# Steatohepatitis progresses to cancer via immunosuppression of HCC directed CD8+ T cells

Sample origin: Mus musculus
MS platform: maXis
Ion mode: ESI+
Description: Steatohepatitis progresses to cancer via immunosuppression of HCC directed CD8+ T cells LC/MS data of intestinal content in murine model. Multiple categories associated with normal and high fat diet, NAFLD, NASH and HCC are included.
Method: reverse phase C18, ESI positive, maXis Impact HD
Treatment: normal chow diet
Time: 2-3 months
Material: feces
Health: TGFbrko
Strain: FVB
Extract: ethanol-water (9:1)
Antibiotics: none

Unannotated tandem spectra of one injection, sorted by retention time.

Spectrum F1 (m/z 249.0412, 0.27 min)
86.0609:47 90.1138:63 112.8962:74 129.0028:166 129.1035:40 131.0561:45 143.0189:103 147.0146:318 147.0773:45 148.0114:64 156.1003:38 161.0079:42 161.0307:182 165.9756:38 173.0298:56 175.0323:73 177.0244:90 177.0479:75 189.0235:358 196.0919:38 200.0954:38 203.0414:56 203.1090:41 204.9809:51 207.0843:40 208.0365:62 227.0757:44 249.0404:999

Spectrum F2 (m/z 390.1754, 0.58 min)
84.0440:39 119.0478:60 123.0429:97 129.0993:43 130.0461:42 132.0996:32 136.0756:272 137.0760:27 147.1118:46 149.0280:26 165.0544:291 166.0563:58 166.0881:27 182.0813:999 183.0845:80 197.1293:31 198.1458:27 209.1238:26 215.1423:36 228.0350:30 252.1014:44 259.1346:28 260.1050:32 272.1224:44 361.0687:28 372.1649:29 375.1420:39 388.2264:39

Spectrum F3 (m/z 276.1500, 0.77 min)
86.0950:485 87.0340:514 88.1103:514 112.0431:500 113.0717:529 117.0755:587 129.1057:587 132.1026:896 143.1211:999 147.0435:544 150.0569:676 157.0542:500 157.1385:690 158.0906:735 166.0509:690 173.1288:941 175.1151:984 188.0397:500 230.1417:896 234.0382:500 239.0700:500 241.0710:690 248.1526:720 255.1549:500 258.1345:779 260.0526:676 261.0797:602 261.1098:500

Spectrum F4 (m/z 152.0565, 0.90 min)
85.0303:58 105.0606:58 108.0596:77 130.0894:79 146.0282:130 152.0584:999

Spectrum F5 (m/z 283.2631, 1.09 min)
82.0643:35 85.0986:39 116.0704:58 120.0794:103 121.1032:38 129.0667:32 129.0942:31 133.0308:31 135.0265:70 143.0990:43 144.8154:32 151.9068:35 152.0574:999 153.0393:182 166.0882:173 167.1440:42 169.0952:76 179.1213:35 181.0976:35 182.0809:47 185.1494:48 199.1502:38 213.1244:89 236.1425:32 247.2448:33 251.0752:34 265.2544:82 283.2600:54

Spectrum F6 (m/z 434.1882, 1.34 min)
84.0784:30 130.0482:32 137.0457:115 138.0537:39 169.0995:102 200.1301:40 201.0685:84 202.0887:46 215.1393:36 231.1055:33 231.1328:62 240.1711:32 248.1598:29 272.1497:54 273.1167:31 289.1691:45 306.1325:64 353.2625:36 390.1112:28 392.1745:84 415.1819:50 416.1713:60 419.0253:29 419.1838:30 432.2143:70 432.2801:36 432.3199:29 434.1887:999

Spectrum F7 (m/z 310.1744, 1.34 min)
86.0980:119 109.0265:108 111.0824:136 112.0896:94 114.0666:133 123.0424:86 130.0556:119 134.0722:91 150.0719:111 151.1482:89 164.1062:108 166.0609:144 166.1243:89 176.0782:116 177.1027:102 179.1422:177 181.1946:91 183.1019:97 184.1053:91 186.0603:89 213.1194:335 247.2406:219 263.2416:105 291.0435:108 293.1143:219 294.1256:94 295.1606:105 310.1755:999

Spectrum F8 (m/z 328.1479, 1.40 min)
86.0942:74 104.1059:241 120.0792:64 122.0615:51 125.0007:195 132.0758:63 134.0956:70 140.0695:58 145.0844:93 147.0744:106 161.0699:66 166.0862:155 174.0648:48 178.0844:78 184.0724:945 185.0755:52 213.1230:93 214.1217:67 264.1240:180 292.0781:58 292.1190:272 293.1102:86 310.0614:55 310.1283:485 311.1309:182 326.1322:140 326.1731:64 328.1497:999

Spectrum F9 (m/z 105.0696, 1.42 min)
104.0739:102 104.1064:145 105.0699:999

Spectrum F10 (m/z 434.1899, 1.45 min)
116.0707:42 127.0885:44 137.0452:220 138.0493:32 151.0852:39 169.0990:169 183.1111:31 189.1283:35 190.1360:27 201.0696:81 215.1368:57 231.1294:28 232.1261:26 240.1688:32 245.1152:30 257.2019:26 272.1418:67 316.2005:43 323.1594:54 374.1757:53 392.1866:34 416.1759:87 418.1725:41 432.1331:28 432.1592:28 432.1962:34 432.2513:31 434.1905:999

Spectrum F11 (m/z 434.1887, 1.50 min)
86.0938:17 116.0691:19 127.0861:17 137.0452:138 138.0474:47 159.0603:15 169.0962:113 181.1035:11 201.0687:52 215.1398:27 235.0596:20 240.1719:17 247.1323:13 250.1290:18 257.1971:29 272.1133:20 272.1433:13 289.1700:27 306.1316:18 316.1963:12 323.1573:31 374.1656:26 392.1759:34 400.2189:11 416.1815:38 417.1616:14 432.2139:31 434.1879:999

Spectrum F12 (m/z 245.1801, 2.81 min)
86.0948:858 87.1070:53 116.0377:68 129.1039:84 132.1009:101 136.0451:62 153.0913:118 163.1468:65 164.1443:84 169.1425:59 170.0588:56 181.1206:54 181.1532:98 191.1104:82 191.1462:82 198.0664:56 205.1059:104 209.1126:54 209.1567:290 210.1575:77 214.1511:57 214.8472:74 226.1089:59 227.1612:173 228.1576:76 229.1421:56 242.2018:71 245.1807:999

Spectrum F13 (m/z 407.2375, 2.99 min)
86.0943:455 116.0731:264 120.0807:670 128.1067:454 129.1055:143 130.0885:109 136.0767:346 171.1123:106 173.1301:113 188.0683:196 227.1766:109 233.1605:147 243.1282:172 245.1883:215 249.1236:289 249.1579:253 277.1175:360 277.1570:323 278.1217:105 287.1964:999 288.2007:193 295.1484:192 323.1967:165 341.1583:110 390.2305:105 405.1837:192 405.2207:134 407.2368:675

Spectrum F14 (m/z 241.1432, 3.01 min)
83.0559:33 86.0966:85 97.0664:44 99.0794:50 111.0789:106 120.0076:32 121.0998:53 123.1156:32 129.0542:82 131.0248:38 139.0758:51 143.0768:33 157.0851:59 159.0900:52 160.0250:53 160.1021:34 171.0649:49 172.0757:32 185.0560:35 187.1611:49 194.0835:33 194.1396:41 195.1426:56 219.0406:33 219.0657:39 223.1293:70 228.0506:36 241.1442:999

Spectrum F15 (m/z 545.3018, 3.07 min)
86.0961:778 120.0855:183 129.1022:219 132.1051:221 147.1113:183 169.0987:236 169.1337:252 182.0908:201 187.1140:270 201.1256:310 213.0855:275 215.1056:267 215.1404:214 227.1780:231 229.1541:391 243.1364:224 249.1003:201 257.1837:445 263.1442:206 302.1650:254 314.1754:259 318.1268:183 438.2549:638 542.3442:257 543.2260:254 543.2856:359 543.3461:455 545.3039:999

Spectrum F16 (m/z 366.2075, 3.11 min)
86.0953:511 110.0730:235 116.0683:488 120.0807:660 130.0839:186 155.0868:250 163.0734:257 171.1197:190 181.1040:198 183.1172:425 209.1341:227 213.1338:216 217.1364:216 236.1326:253 243.1738:291 255.1732:231 257.1903:328 271.1743:268 283.1703:343 301.1818:999 311.2245:291 319.1910:421 329.1740:675 347.1566:220 347.1973:198 350.2012:194 364.1568:235 364.2208:652

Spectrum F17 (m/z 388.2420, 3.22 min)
86.0961:999 112.1104:124 120.0797:267 121.0833:173 123.0629:140 130.0640:189 155.0892:137 160.1312:781 174.0515:155 183.1178:207 185.0871:158 201.0944:127 201.1233:380 211.1402:228 229.1221:264 245.1552:127 245.1839:230 257.1499:217 259.2020:264 283.0958:251 306.2041:140 351.2070:171 353.2196:181 370.2560:140 386.1939:220 386.2305:241 386.6964:145 388.2470:329

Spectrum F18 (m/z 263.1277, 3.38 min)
79.0541:114 107.0863:237 110.0743:347 123.0427:229 125.0584:119 135.0837:135 137.0469:148 139.0780:385 148.1121:135 150.0580:131 151.0731:195 174.1359:123 175.0827:195 188.0935:161 201.1329:157 225.1573:199 229.1238:220 235.1667:178 238.0391:131 240.1522:161 241.1461:190 244.1688:114 245.1071:119 247.1431:135 254.1193:140 255.1900:114 260.1496:127 263.1256:999

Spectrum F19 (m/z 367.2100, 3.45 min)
84.0796:219 86.0952:664 120.0791:407 129.1060:236 132.1011:171 136.0612:201 144.1038:240 166.0960:206 173.1412:197 200.1158:283 201.1040:232 222.1131:257 227.1483:244 248.1022:176 303.2025:270 324.1945:219 324.2333:176 329.1861:197 331.1499:321 331.1848:210 331.2315:180 333.2029:176 349.1986:287 351.2150:313 356.1683:270 358.2227:291 365.1937:883 367.2078:999

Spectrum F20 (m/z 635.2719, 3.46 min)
86.0967:450 120.0780:843 129.1041:364 140.0706:393 166.0877:352 200.1398:427 213.0912:416 229.1263:445 287.1381:687 303.1299:641 305.1499:999 311.1533:387 327.1320:716 355.1590:387 373.1799:404 408.1929:635 450.2058:699 451.2258:364 452.2227:520 495.2331:387 496.1989:473 575.3187:410 591.2779:889 632.3071:826 633.2375:652 633.3100:630 633.3514:560 635.2665:779

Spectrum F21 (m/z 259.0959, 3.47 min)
107.0283:70 107.0527:159 109.0989:72 113.0630:67 115.0107:72 121.1012:108 133.0652:67 139.0379:999 153.0507:79 159.0421:103 161.1098:94 181.1723:90 194.0865:79 196.7665:81 198.0766:81 201.0583:72 204.1541:110 212.0382:128 224.0611:65 229.0629:72 236.0678:112 239.0918:67 239.1588:72 239.1892:63 241.0496:72 256.0954:81 257.0842:63 259.0948:685

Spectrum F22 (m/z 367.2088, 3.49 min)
83.0481:123 86.0962:329 116.0717:192 120.0828:289 123.1172:146 130.0848:172 132.0797:152 144.1075:240 151.1121:123 172.9569:117 209.1015:120 221.1174:120 233.1500:163 235.1167:123 242.2727:123 264.1160:175 285.1846:163 301.1778:129 311.1643:143 317.1526:126 322.1661:169 346.1078:152 347.1924:132 348.2202:143 356.1151:120 365.0959:137 365.1971:312 367.2062:999

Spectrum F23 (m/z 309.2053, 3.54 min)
84.0800:201 96.0940:171 99.0840:181 100.0751:196 109.0611:166 119.0856:201 130.0892:255 142.0768:215 159.1171:299 163.1138:382 171.1011:176 185.1385:215 189.1155:269 196.1346:328 227.1106:171 233.0884:255 235.1627:240 249.0956:328 252.1608:166 266.1645:166 273.1883:387 289.1581:225 291.1912:509 292.0096:171 292.1599:191 292.1968:289 307.6824:225 309.2068:999

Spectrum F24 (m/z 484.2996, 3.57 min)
86.0959:102 116.0693:75 120.0819:122 130.0862:123 156.0769:180 159.0898:183 160.0978:81 199.1543:75 223.1248:91 235.1115:77 243.0925:89 258.1255:78 270.0966:82 283.1133:115 288.1553:87 360.2303:85 378.2282:95 411.2069:79 431.6617:75 438.2862:85 464.2605:155 465.2646:138 466.2853:160 482.1777:106 482.2268:104 482.2823:277 482.4819:95 484.3031:999

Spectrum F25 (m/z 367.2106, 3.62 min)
82.0687:94 86.0974:194 129.0736:99 132.1073:124 133.0649:122 153.1285:152 169.0860:171 229.1219:117 234.1211:134 235.1280:92 289.1860:117 302.1099:99 302.1772:117 303.1765:104 303.2082:117 311.1750:102 319.6738:97 325.2016:97 327.7121:94 346.2067:107 348.2215:157 349.0866:92 357.6884:147 365.0915:127 365.1338:117 365.1928:244 365.2320:149 367.2061:999

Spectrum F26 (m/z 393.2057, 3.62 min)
84.0808:120 116.0681:265 130.0638:182 132.0843:999 133.0634:113 159.0946:151 161.0690:146 188.0981:142 213.0831:156 213.1213:527 217.1014:113 233.1637:201 271.0988:113 273.1486:165 287.1472:274 288.1363:255 313.1091:201 321.6745:272 322.1769:399 342.2556:125 355.1219:383 356.1234:118 360.2083:142 373.1287:213 377.2851:208 382.1792:130 387.2113:241 391.1979:215

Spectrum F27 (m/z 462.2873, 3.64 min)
86.0951:131 104.0519:172 115.0533:80 116.0674:75 119.0853:82 120.0824:227 133.0314:240 143.0676:78 146.0990:74 147.0708:74 150.0600:999 159.0925:85 159.1138:78 161.1346:93 211.1083:95 213.0830:74 233.1678:203 255.0641:129 257.1388:87 261.1570:118 277.2211:85 288.1490:80 304.1419:96 357.2441:92 371.7559:80 446.2982:93 459.2053:111 460.2607:211

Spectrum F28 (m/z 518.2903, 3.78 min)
86.0953:437 102.0523:166 104.1069:209 110.0716:192 120.0808:288 133.0622:217 137.0637:166 148.0577:147 156.0737:152 159.1183:164 161.0949:181 175.1441:189 217.1152:150 229.1182:152 245.1826:150 251.1135:181 383.1951:164 387.1060:203 387.2001:215 409.2345:166 501.2788:189 513.2697:152 515.2896:291 515.3420:237 515.5173:147 516.2831:477 516.3275:223 518.2900:999

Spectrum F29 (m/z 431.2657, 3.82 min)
84.0801:464 122.0282:359 146.0959:412 147.1143:464 159.0950:412 160.0432:438 167.0850:386 170.0612:999 175.0748:473 194.1071:421 251.1334:675 262.1684:394 265.0766:377 272.1729:902 300.1642:473 308.1698:614 309.9504:377 316.1195:447 321.1387:614 330.1795:447 357.6518:368 360.2461:359 385.1736:508 402.1882:359 410.7444:464 414.2354:350 416.2128:359 429.2961:605

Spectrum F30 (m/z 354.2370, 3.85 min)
95.0865:303 121.1018:265 123.1153:182 136.0766:224 149.1298:166 159.1068:282 164.0728:236 173.1286:228 182.0837:319 183.0834:166 197.1705:307 211.1809:232 215.1100:187 225.1562:191 290.1801:187 306.2195:274 308.1985:307 323.1704:228 329.1903:158 335.1892:236 337.2458:191 339.1791:211 339.2917:187 344.2140:270 352.1149:228 352.2169:236 352.2505:191 354.2411:999

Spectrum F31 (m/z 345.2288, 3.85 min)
75.0648:413 95.0867:379 107.0954:425 121.0985:379 135.1245:471 153.1224:390 161.0992:436 161.1341:528 163.1120:402 165.0866:390 188.0804:551 196.1297:402 204.0343:379 213.1542:390 214.1439:379 216.1002:907 236.1749:620 245.1201:390 269.1576:390 272.1856:505 275.1968:884 281.1597:586 285.0781:402 285.1419:471 293.2051:712 327.2197:999 328.2232:425 343.1657:953

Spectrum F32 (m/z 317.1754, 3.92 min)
86.0955:872 109.1023:605 120.0846:535 148.0767:577 156.0760:802 161.0677:704 161.1278:760 169.1029:914 172.0633:563 172.1163:900 177.0577:535 184.1306:675 187.1157:774 195.0689:535 199.0711:605 213.1276:704 215.1139:661 249.1066:549 261.1114:633 273.1808:661 274.0450:802 275.1241:943 293.1298:549 299.1560:577 301.1649:689 302.0374:999 310.1037:661 315.1675:900

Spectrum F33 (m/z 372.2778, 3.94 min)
84.0829:535 86.0959:975 88.0734:312 104.0688:392 112.1116:328 119.0257:320 120.0802:312 121.1039:496 147.1142:448 157.0874:336 160.1334:344 161.1373:304 162.1367:352 185.1680:999 194.0566:328 200.1915:288 214.1644:328 231.1578:320 253.1054:368 293.2056:296 307.2015:392 308.6802:296 333.2081:296 336.1992:304 355.2466:344 370.1854:336 370.2218:639 370.2520:663

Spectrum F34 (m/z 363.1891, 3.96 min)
86.0972:89 95.0873:94 123.1133:105 135.0672:94 149.1344:99 150.0550:217 164.0713:104 175.0789:74 199.1145:112 227.0628:68 227.1405:72 233.1361:84 235.1415:108 238.1071:999 239.1047:121 240.1117:87 255.1007:68 259.1320:101 291.1204:92 299.2482:64 305.1337:68 307.2649:84 319.1638:308 320.1496:71 343.1881:125 361.1627:114 361.2045:170 363.1851:106

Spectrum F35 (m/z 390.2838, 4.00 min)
83.0845:93 86.0954:87 104.0695:551 120.0765:91 140.1079:74 150.0628:82 152.1168:74 167.0915:78 177.0297:89 187.0981:114 188.0933:84 204.1596:264 237.1567:76 264.0596:85 276.1820:173 291.1320:85 293.2096:101 337.2343:80 353.2400:192 370.2143:87 371.2554:108 372.2459:84 372.2812:82 373.2404:133 388.1173:114 388.1947:118 388.2317:180 390.2820:999

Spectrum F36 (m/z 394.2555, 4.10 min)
84.0787:409 86.0976:560 118.1250:636 126.0900:356 136.0595:348 136.0783:333 145.0988:325 147.0467:333 151.1138:379 187.1486:386 229.0973:348 231.2105:583 245.1203:356 247.1392:431 267.1319:371 269.0453:325 290.8662:333 333.2015:356 343.1669:318 348.1841:325 356.2791:379 359.1859:333 375.8159:325 376.2189:462 385.2565:424 385.7185:363 392.2107:999 394.2557:598

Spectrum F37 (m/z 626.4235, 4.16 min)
136.0769:182 174.0611:194 179.1218:141 183.1119:188 183.1524:141 197.1286:170 244.0969:153 247.1303:156 267.1730:165 269.1566:150 303.1646:194 329.2206:194 338.1491:150 340.1481:144 369.2162:144 397.2564:229 398.2568:173 412.7014:167 415.3179:162 419.6947:173 427.3098:150 468.2519:206 513.3388:173 542.3186:179 546.2921:165 623.3440:409 624.3688:194 626.4266:999

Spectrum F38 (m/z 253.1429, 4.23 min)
79.0532:93 97.0990:78 113.0586:87 123.1177:93 128.0612:75 135.0785:72 137.0313:105 137.0593:999 138.0622:75 144.0824:87 147.1144:99 154.0688:90 154.1272:147 167.0682:84 181.0781:84 182.0371:81 195.1495:75 208.1376:96 209.1119:87 216.1454:78 217.1177:138 220.0714:120 220.7753:99 232.1039:93 235.1356:732 237.1373:138 249.1272:93 253.1408:504

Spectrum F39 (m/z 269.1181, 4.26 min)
102.0184:185 107.0488:439 110.0714:132 114.9679:153 120.0786:148 133.0641:201 149.0025:196 152.0762:132 153.0155:375 159.0448:238 166.0631:148 175.0762:671 180.0968:174 209.1041:296 215.0673:185 222.1227:248 232.1045:169 232.1678:169 236.1888:148 238.1324:185 241.1696:143 243.0676:719 243.8187:164 246.1088:153 252.1591:143 253.1212:211 253.8270:217 269.1160:999

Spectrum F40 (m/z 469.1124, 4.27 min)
86.0949:26 93.0693:22 95.0856:22 123.0427:44 133.1022:37 145.1026:36 159.1162:38 177.1268:24 189.1295:24 199.1482:31 205.1599:24 217.1608:22 276.1947:24 284.1368:23 291.1928:23 303.0013:25 303.0501:999 304.0528:82 345.1443:232 346.1490:57 423.1713:22 427.2914:22 437.3035:34 455.3243:27 466.3280:27 467.2316:27 467.2843:42 469.1115:553

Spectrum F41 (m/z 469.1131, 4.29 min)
86.0949:31 123.0461:42 131.0830:31 145.1040:36 147.1198:51 156.0767:31 166.0857:29 171.1161:30 173.1298:49 174.1375:31 301.1564:49 303.0495:999 303.2040:32 304.0504:119 305.0601:29 311.2228:29 345.1424:164 346.1447:42 395.2980:36 418.2348:33 431.3456:28 437.3059:33 451.3353:31 455.3115:53 466.2818:44 467.2748:62 467.3260:53 469.1133:550

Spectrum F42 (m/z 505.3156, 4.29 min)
86.0971:610 131.0886:369 145.1004:402 155.0856:476 161.1310:429 171.1172:852 173.1309:556 179.0640:416 197.0933:329 209.1298:423 257.1517:349 277.1154:389 291.1681:550 302.1299:335 423.2923:416 441.3138:395 451.2785:510 467.3007:335 469.2967:691 469.3246:543 485.3287:657 486.2415:342 487.3068:999 488.2978:416 502.2785:563 502.3247:637 503.2708:443 503.3192:966

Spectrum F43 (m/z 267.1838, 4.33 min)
84.0791:101 95.0829:90 121.1011:87 152.0729:119 156.1251:97 165.8379:119 175.0728:278 177.1503:108 181.1048:97 191.1502:130 197.0546:90 198.1738:332 200.1571:195 212.1765:999 215.0619:83 219.1485:90 222.0944:115 223.0194:112 225.1556:126 226.1703:433 233.2071:87 235.1736:862 241.1223:101 248.1286:87 256.1912:87 257.1164:97 258.1685:87 260.1881:115

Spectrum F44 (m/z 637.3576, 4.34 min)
86.0954:126 299.1406:316 333.1836:107 344.1696:101 348.2098:203 357.1530:123 358.1491:304 359.1549:239 387.1898:789 388.1957:392 406.2148:114 464.2127:371 465.2205:155 466.2286:584 467.2344:263 468.2287:119 484.2512:110 511.2619:111 512.2719:232 513.2831:602 514.2842:104 589.2988:214 591.3170:566 592.3168:181 593.3228:120 634.4134:111 635.3497:316 637.3556:999

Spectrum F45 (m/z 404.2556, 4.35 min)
86.0962:331 89.0279:201 112.1121:210 117.0653:243 120.0790:355 130.0838:238 133.1020:331 160.1334:364 182.0895:187 210.9934:205 211.1798:308 237.1658:196 239.1761:644 240.1720:238 247.1511:434 266.1340:201 349.2100:383 353.2458:668 369.1667:196 369.2467:205 371.2603:514 385.2457:415 387.2560:625 401.2301:205 402.1689:318 402.2078:397 402.2727:308 404.2529:999

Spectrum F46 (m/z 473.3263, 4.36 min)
86.0950:604 120.0805:305 124.0758:360 132.1020:390 145.1027:460 149.0599:355 149.1321:350 157.1055:330 159.1195:285 175.1527:350 183.1184:315 185.1312:415 187.1530:280 197.1287:270 213.1633:295 214.0974:375 259.2036:315 277.1536:380 291.1632:285 345.1352:345 406.3000:280 409.3113:330 437.2991:575 453.2435:275 453.2912:285 455.3081:844 471.2294:415 473.3316:999

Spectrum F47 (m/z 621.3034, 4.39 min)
97.0282:999 98.0308:57 120.0805:31 135.1161:72 149.0759:29 161.1355:31 173.1316:42 195.0044:88 213.0156:487 215.1388:37 244.1340:28 255.2052:28 287.1360:95 289.1498:49 301.1548:41 355.2623:254 356.2637:78 373.2726:325 374.2772:155 375.2824:34 505.2723:28 505.3086:39 575.2886:161 577.2890:32 603.2963:83 618.8491:37 619.3616:54 621.3013:491

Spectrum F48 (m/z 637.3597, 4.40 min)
97.0282:93 110.0686:103 120.0775:112 211.1293:100 253.1351:101 299.1404:321 301.1575:93 333.1849:150 358.1556:175 359.1635:270 360.1588:117 387.1920:616 388.1967:196 464.2113:196 466.2332:554 467.2402:222 510.2759:153 511.2600:93 512.2765:241 513.2880:359 514.2814:93 524.6114:96 589.2977:208 591.2314:91 591.3205:999 592.3192:277 635.3465:394 637.3538:470

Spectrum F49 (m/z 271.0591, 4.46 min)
83.0835:66 84.0799:84 85.0837:61 93.0702:165 107.0870:84 119.0813:81 133.1018:68 141.0680:61 142.0804:74 147.0706:63 153.1011:76 165.0927:81 169.0586:63 181.1006:86 201.1613:71 213.0465:104 221.1676:76 223.0773:127 240.1631:74 243.0700:96 247.1201:66 255.1678:66 261.1404:76 261.1928:81 268.1053:71 269.0449:71 269.2147:63 271.0606:999

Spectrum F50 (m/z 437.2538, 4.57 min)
135.1144:189 156.0780:260 165.0879:248 177.0569:432 179.0336:961 181.1045:164 235.0967:294 235.1341:151 236.0995:160 240.1029:176 245.1692:416 246.1727:273 248.1248:151 265.1407:151 277.1889:168 293.1360:168 299.1004:164 302.1328:201 304.6854:180 304.8493:243 343.1601:155 372.2568:201 381.0601:201 401.2907:172 434.7283:193 435.2209:319 435.2922:714 437.2487:999

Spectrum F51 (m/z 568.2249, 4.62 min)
145.1009:36 373.2702:66 375.1844:41 393.2076:220 394.2190:65 411.2197:570 412.2226:128 427.2184:47 429.2333:318 430.2330:85 445.2202:43 447.2422:147 448.2414:63 465.2605:102 466.2607:36 491.1752:50 509.1961:45 510.1971:56 527.1964:704 528.2018:181 529.2028:43 543.1931:50 545.2076:999 546.2115:220 547.2096:110 565.5741:40 566.3073:43 566.3714:38
